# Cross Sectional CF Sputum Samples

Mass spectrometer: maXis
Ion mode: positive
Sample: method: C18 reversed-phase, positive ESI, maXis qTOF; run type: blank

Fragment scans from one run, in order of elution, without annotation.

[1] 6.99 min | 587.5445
m/z (Th)	Abundance
91.016	10
104.072	11
127.056	13
133.060	9
139.069	15
197.133	14
199.106	11
224.157	9
234.209	9
238.212	9
255.219	9
258.920	11
275.244	8
306.126	7
312.296	8
333.230	11
344.235	10
407.295	8
411.337	9
425.340	7
434.843	8
459.322	11
472.287	9
487.371	12
488.856	11
512.136	8
529.356	18
530.382	9
535.917	10
559.574	9
584.486	13
584.621	8
585.462	21
585.520	9
585.737	8
587.544	100

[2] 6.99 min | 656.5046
m/z (Th)	Abundance
50.056	10
113.097	9
120.061	9
123.009	9
143.939	9
150.074	9
150.101	10
161.033	25
163.127	11
179.047	15
186.869	11
189.027	12
197.102	9
207.044	35
207.093	9
225.056	100
226.058	21
230.092	10
243.065	16
264.108	14
266.265	10
297.258	9
309.215	9
319.202	9
337.269	14
355.199	16
356.196	10
356.271	9
361.257	13
383.306	9
425.386	9
458.930	9
544.374	9
548.354	9
601.419	11
653.467	12

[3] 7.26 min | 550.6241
m/z (Th)	Abundance
85.061	6
103.981	6
149.034	6
172.058	6
205.098	6
227.180	7
229.162	6
231.037	5
234.218	5
242.264	5
251.183	4
252.246	5
266.268	8
268.290	4
270.292	8
271.307	4
277.280	6
281.224	5
282.292	4
297.677	5
304.695	4
310.311	6
311.278	4
341.178	4
375.161	5
400.337	4
456.065	7
457.016	5
473.702	5
494.554	4
500.578	5
508.598	5
534.570	7
535.568	4
547.340	4
550.625	100

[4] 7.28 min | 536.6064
m/z (Th)	Abundance
55.014	7
79.017	8
95.043	9
155.132	7
161.109	8
167.034	13
172.144	7
175.026	12
198.843	8
215.092	7
215.839	7
226.249	7
250.233	9
257.001	7
262.237	25
263.138	10
264.252	16
270.296	9
273.092	7
280.258	8
281.041	8
281.284	22
282.264	51
283.010	8
284.280	21
293.072	8
298.347	7
299.046	22
299.287	10
354.368	9
369.152	7
377.248	7
424.276	7
508.599	8
534.600	7
536.609	100

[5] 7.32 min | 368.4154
m/z (Th)	Abundance
74.984	7
81.033	17
93.031	9
95.048	7
104.026	10
107.051	11
109.067	11
119.050	9
147.091	9
163.127	9
173.108	10
183.081	10
184.865	7
212.989	4
216.102	9
282.185	6
282.292	9
294.093	10
307.122	5
324.314	9
336.352	10
368.414	100

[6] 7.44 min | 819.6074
m/z (Th)	Abundance
146.953	6
184.050	100
185.054	16
186.054	8
337.088	4
508.535	4
518.490	4
544.933	5
632.566	5
633.521	7
723.535	5
729.993	5
747.509	5
753.544	5
757.510	13
757.598	7
758.524	11
758.563	12
759.538	9
759.556	11
760.573	23
761.577	4
762.582	7
763.554	6
763.612	5
766.549	5
808.591	5
814.582	5
815.571	5
815.622	6
815.637	5
816.582	55
816.722	5
817.584	25
817.695	5
819.607	28

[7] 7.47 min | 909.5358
m/z (Th)	Abundance
89.022	13
124.970	18
178.100	13
184.049	100
185.051	19
256.207	14
283.008	39
286.973	21
305.967	27
306.961	15
341.284	17
466.155	13
466.524	26
569.033	14
601.194	19
627.519	14
628.542	36
629.538	35
630.561	13
632.554	15
649.523	20
650.514	16
653.560	14
721.454	15
723.587	13
749.507	13
752.431	18
766.586	15
770.565	22
781.525	15
782.581	19
783.564	27
785.526	16
815.594	14
824.629	13
906.766	24

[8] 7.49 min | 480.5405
m/z (Th)	Abundance
103.058	12
151.958	12
165.188	10
226.230	8
228.250	13
242.273	9
254.260	12
255.270	12
256.112	7
256.246	11
256.297	10
257.131	10
258.223	10
258.833	6
268.290	14
270.273	11
282.314	11
285.137	10
289.099	9
322.117	9
330.239	11
338.092	10
343.111	12
347.326	7
352.226	6
352.812	9
353.006	8
427.434	7
427.935	12
464.504	15
465.233	8
465.452	10
474.238	6
478.329	6
478.523	11
480.544	100

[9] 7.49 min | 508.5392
m/z (Th)	Abundance
107.057	11
176.082	10
186.866	7
189.887	6
203.110	11
206.107	12
226.924	11
236.934	8
254.226	7
256.250	19
256.289	12
257.240	6
273.062	8
280.320	6
281.283	8
282.258	3
284.279	6
327.175	8
341.074	10
341.350	10
342.132	6
361.861	5
367.865	5
380.171	6
381.397	5
396.202	6
411.450	8
474.471	5
492.158	5
504.361	6
506.573	8
508.540	100

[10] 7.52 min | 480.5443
m/z (Th)	Abundance
97.067	14
114.916	11
140.041	13
142.870	10
157.074	12
205.174	13
216.853	10
226.975	13
228.208	16
229.221	14
230.237	15
234.891	12
236.906	16
242.263	13
251.125	13
255.266	14
256.249	13
257.992	9
270.289	14
272.703	13
279.090	13
282.271	11
284.282	10
286.892	12
289.061	11
299.290	10
323.997	13
336.030	10
337.088	11
347.763	13
420.067	11
440.148	10
457.164	12
464.517	10
478.237	10
480.540	100

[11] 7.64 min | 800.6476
m/z (Th)	Abundance
93.033	5
98.928	5
98.945	10
120.940	6
124.975	5
146.948	5
181.998	4
183.988	4
184.051	100
184.098	5
185.052	12
186.052	6
205.069	6
301.127	5
339.285	5
366.140	5
377.996	5
419.237	5
436.183	5
483.901	5
492.758	6
521.500	5
522.249	5
555.354	5
587.826	5
592.560	5
599.494	5
607.513	5
613.544	5
615.580	5
659.565	5
692.111	5
732.546	5
761.592	5
798.626	7
800.651	13

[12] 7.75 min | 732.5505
m/z (Th)	Abundance
80.909	9
95.046	8
119.052	11
129.072	9
155.102	9
169.040	12
175.046	9
184.051	100
185.053	7
195.092	8
210.065	9
246.113	8
288.910	9
293.282	6
302.927	7
306.268	8
339.273	9
341.254	7
361.000	9
393.279	7
412.907	7
438.838	10
450.819	7
468.338	6
476.804	7
478.781	7
482.962	8
488.267	7
489.872	7
493.804	8
505.741	8
524.792	7
556.803	7
603.312	8
694.880	9
732.552	7

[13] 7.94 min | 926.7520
m/z (Th)	Abundance
150.982	5
265.085	5
353.256	4
372.907	7
373.138	6
470.798	6
513.198	7
609.803	4
682.989	4
687.881	6
733.703	4
740.044	5
778.571	5
789.677	5
796.148	4
799.753	5
805.655	5
806.948	5
811.811	5
826.679	4
829.568	5
838.328	6
843.506	5
846.059	5
859.037	4
865.136	5
870.166	4
870.811	6
887.918	6
896.475	6
915.598	4
922.010	100
922.317	4
923.007	52
924.008	26
924.108	6
